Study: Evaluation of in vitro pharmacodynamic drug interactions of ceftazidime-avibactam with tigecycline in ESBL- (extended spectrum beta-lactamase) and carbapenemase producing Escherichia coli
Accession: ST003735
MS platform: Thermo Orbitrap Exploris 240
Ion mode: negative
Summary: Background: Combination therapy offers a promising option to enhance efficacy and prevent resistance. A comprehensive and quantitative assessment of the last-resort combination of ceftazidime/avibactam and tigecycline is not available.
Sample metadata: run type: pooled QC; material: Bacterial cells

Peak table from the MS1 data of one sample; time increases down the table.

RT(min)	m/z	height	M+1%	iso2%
12.50	174.9473	6.9e5	-	-
12.50	314.9057	4.6e5	-	-
12.50	216.9286	3.7e5	-	-
12.50	412.8829	3.0e5	-	-
12.50	178.9729	2.3e5	-	-
12.50	334.8800	1.9e5	-	-
12.50	229.0121	1.6e5	-	-
12.50	330.8796	1.5e5	-	-
12.50	232.9026	1.3e5	-	-
12.50	98.9739	9.3e4	-	-
12.50	354.8391	8.5e4	-	-
12.51	292.9236	5.2e5	-	-
12.51	231.0988	4.6e5	11	-
12.51	254.9135	4.2e5	-	-
12.51	213.0882	2.0e5	10	-
12.51	278.9498	1.6e5	-	-
12.51	428.8566	1.2e5	-	-
12.51	434.8647	1.2e5	-	-
12.51	158.9256	1.1e5	-	-
12.52	207.9923	1.1e5	-	-
12.52	329.0759	1.0e5	-	-
12.53	532.8413	9.6e4	-	-
12.54	198.9181	1.5e5	-	-
12.54	96.9718	8.1e4	-	-
12.55	184.9586	1.0e5	-	-
12.55	450.8386	8.8e4	-	-
12.56	152.9865	9.1e5	3	5
12.56	314.8804	1.2e5	-	-
12.56	166.9753	8.9e4	-	-
12.57	257.9750	1.1e5	-	-
12.58	191.0200	8.6e5	-	-
12.58	240.0185	9.5e4	-	-
12.59	336.8877	1.2e5	-	-
12.60	352.8617	8.1e4	-	-
12.61	234.9139	1.2e5	-	-
12.63	147.0301	8.4e5	-	-
12.63	106.0412	1.1e5	-	-
12.64	191.0199	1.1e6	-	-
12.64	272.8833	1.0e6	-	-
12.64	156.9910	4.2e5	-	-
12.64	273.8832	2.1e5	16	-
12.64	314.9304	8.8e4	-	-
12.64	274.8803	7.7e4	-	-
12.65	252.9244	1.4e5	-	-
12.65	350.8611	1.2e5	31	-
12.66	195.9060	8.6e5	10	2
12.66	192.9116	3.0e5	-	-
12.66	352.8501	2.4e5	23	-
12.66	196.9024	1.2e5	18	-
12.66	304.9792	1.1e5	-	-
12.66	196.9048	7.8e4	-	-
12.67	274.8724	1.4e6	-	-
12.67	275.8723	2.1e5	14	-
12.67	268.9161	1.5e5	-	-
12.68	62.7837	7.1e5	-	-
12.68	523.9995	1.3e5	14	-
12.69	61.0181	2.0e6	-	-
12.69	73.0296	4.5e5	-	-
12.70	155.0020	5.3e5	-	-
12.70	448.0046	1.9e5	13	-
12.70	685.0064	1.7e5	17	-
12.70	133.9919	1.5e5	-	-
12.70	545.9810	1.2e5	-	-
12.70	62.8952	9.6e4	-	-
12.71	134.8948	7.5e5	-	-
12.71	89.0245	3.9e5	4	-
12.71	587.0297	3.7e5	24	-
12.71	603.0037	1.8e5	-	-
12.71	463.9783	8.9e4	-	-
12.71	125.9005	8.0e4	-	-
12.72	158.9393	2.8e5	-	-
12.72	184.9859	1.4e5	-	-
12.72	265.1480	8.5e4	-	-
12.72	311.1689	8.2e4	19	-
12.73	61.0182	2.2e6	-	-
12.73	191.0200	1.3e6	7	2
12.73	168.9814	2.3e5	-	-
12.73	358.9484	8.5e4	-	-
12.76	147.0301	7.7e5	-	-
12.76	618.0854	6.0e5	18	4
12.76	259.0226	2.2e5	9	-
12.76	205.0355	1.9e5	9	-
12.76	217.0831	1.3e5	-	-
12.76	237.9530	1.2e5	-	-
12.76	421.9706	1.1e5	-	-
12.77	133.0144	5.2e5	-	-
12.77	420.0222	1.9e5	8	-
12.77	154.9658	9.5e4	-	-
12.77	356.1041	7.9e4	-	-
12.77	442.0040	7.6e4	-	-
12.78	179.0383	1.6e5	-	-
12.80	96.9697	1.8e6	-	-
12.80	233.0781	5.1e5	8	-
12.80	345.0082	8.9e4	-	-
12.82	366.9903	1.0e5	-	-
12.83	96.9697	1.4e6	-	-
12.83	155.0019	6.2e5	-	-
12.83	165.0195	3.7e5	-	-
12.83	248.0303	1.0e5	-	-
12.84	249.0268	4.5e5	-	-
12.84	179.0384	1.6e5	-	-
12.85	246.0276	2.5e5	-	-
12.85	269.0129	2.3e5	-	-
12.85	124.0197	2.0e5	-	-
12.85	246.0339	9.7e4	-	-
12.86	261.0383	1.5e6	5	2
12.86	219.0625	2.6e5	8	-
12.86	160.0826	7.7e4	-	-
12.88	106.0412	1.6e5	-	-
12.88	284.9869	8.1e4	-	-
12.89	73.0296	4.7e5	-	-
12.89	115.0038	2.8e5	-	-
12.91	338.5446	1.9e6	6	-
12.92	115.0038	1.1e6	-	-
12.92	678.0952	5.3e5	23	6
12.92	339.0464	3.7e5	31	-
12.92	349.5357	1.1e5	26	-
12.92	700.0772	7.9e4	21	-
12.94	156.9911	3.9e5	-	-
12.94	259.0226	1.9e5	9	-
12.94	122.9800	8.2e4	-	-
12.95	119.0171	2.8e5	-	-
12.96	115.0038	1.6e6	3	-
12.96	71.0139	4.9e5	-	-
12.97	61.0182	1.9e6	-	-
13.01	289.0333	3.3e5	9	-
13.04	83.0252	4.3e5	-	-
13.05	155.0020	6.4e5	-	-
13.05	179.0384	1.9e5	-	-
13.06	313.9313	2.2e5	-	-
13.07	61.0182	2.0e6	-	-
13.08	129.0195	4.3e5	-	-
13.08	156.9911	3.8e5	-	-
13.08	235.9538	2.1e5	-	-
13.09	362.0514	1.0e6	10	2
13.09	173.0094	9.5e5	6	1
13.09	189.0520	3.6e5	6	-
13.09	374.0634	1.8e5	-	-
13.09	85.0296	1.7e5	-	-
13.09	111.0089	8.3e4	-	-
13.10	639.1091	1.2e6	23	6
13.10	286.9122	1.6e5	-	-
13.10	601.1624	1.0e5	28	-
13.11	61.0182	1.9e6	-	-
13.11	203.0676	1.0e5	-	-
13.13	155.0020	6.0e5	-	-
13.13	242.1513	1.2e5	13	-
13.14	232.9249	1.1e5	-	-
13.15	146.9662	4.7e5	-	-
13.16	156.9911	3.9e5	-	-
13.18	116.9287	4.8e5	-	-
13.19	83.0252	4.1e5	-	-
13.21	61.0182	1.9e6	-	-
13.22	402.9957	1.0e6	10	2
13.22	155.0020	6.2e5	-	-
13.22	423.0307	1.3e5	-	-
13.22	424.9777	1.0e5	16	-
13.26	61.0182	1.8e6	-	-
13.26	156.9911	3.7e5	-	-
13.28	155.0020	6.5e5	-	-
13.29	146.9662	5.7e5	-	-
13.31	156.9912	3.8e5	-	-
13.32	61.0182	1.9e6	-	-
13.33	460.2055	1.2e5	19	-
13.36	278.0007	1.9e5	-	-
13.37	106.0412	2.3e5	-	-
13.39	553.2242	2.3e5	27	-
13.39	569.1983	7.8e4	30	-
13.40	61.0182	2.0e6	-	-
13.41	179.0384	1.8e5	-	-
13.43	96.9602	1.1e6	-	-
13.43	356.1722	8.9e4	22	-
13.46	96.9602	1.5e6	-	-
13.46	241.0581	1.0e6	9	-
13.46	134.8948	9.2e5	-	-
13.46	155.0020	6.8e5	-	-
13.46	259.0226	5.0e5	5	-
13.46	165.0195	3.8e5	-	-
13.46	223.0476	8.2e4	-	-
13.47	116.9287	6.2e5	-	-
13.47	138.9709	1.4e5	-	-
13.48	61.0182	1.9e6	-	-
13.48	195.9060	1.2e6	8	3
13.48	191.0200	9.9e5	7	-
13.48	133.0144	9.6e5	-	-
13.48	236.9530	8.0e5	2	2
13.48	83.0252	4.4e5	-	-
13.48	192.9116	4.0e5	-	-
13.48	174.9377	3.6e5	-	-
13.48	158.9393	2.5e5	-	-
13.48	205.0356	2.3e5	7	-
13.48	252.9150	1.9e5	-	-
13.48	236.9882	1.8e5	-	-
13.48	149.0094	1.8e5	-	-
13.48	196.8951	1.8e5	-	-
13.48	196.9027	1.7e5	18	-
13.48	133.9919	1.4e5	-	-
13.48	237.9531	1.3e5	10	-
13.48	339.0257	1.3e5	-	-
13.48	98.9560	1.2e5	-	-
